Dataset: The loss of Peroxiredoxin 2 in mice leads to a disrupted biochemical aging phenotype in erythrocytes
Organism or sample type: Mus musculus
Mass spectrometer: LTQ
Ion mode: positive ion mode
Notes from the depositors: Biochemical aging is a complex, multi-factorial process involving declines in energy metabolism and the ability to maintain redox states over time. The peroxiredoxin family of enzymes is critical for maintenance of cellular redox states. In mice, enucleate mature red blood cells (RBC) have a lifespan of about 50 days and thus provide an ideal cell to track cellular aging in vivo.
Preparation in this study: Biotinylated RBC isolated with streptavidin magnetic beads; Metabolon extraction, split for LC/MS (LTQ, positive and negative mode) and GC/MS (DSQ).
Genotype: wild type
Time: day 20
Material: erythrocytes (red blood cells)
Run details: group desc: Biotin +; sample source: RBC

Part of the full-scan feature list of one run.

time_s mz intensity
383 198.1 1.7e5
383 185.1 8.5e4
383 124.1 6.8e4
383 336.8 1.4e5
383 152.1 9.0e4
384 147.1 7.3e4
386 135.2 1.3e5
386 164.0 1.6e5
386 150.2 9.1e4
387 195.8 7.2e5
387 194.0 6.5e4
388 209.8 1.0e5
388 369.3 6.5e4
388 168.1 7.5e4
389 182.1 1.1e5
390 151.1 2.0e5
390 169.1 9.3e4
396 195.2 8.7e4
418 148.1 1.2e5
421 148.1 1.7e5
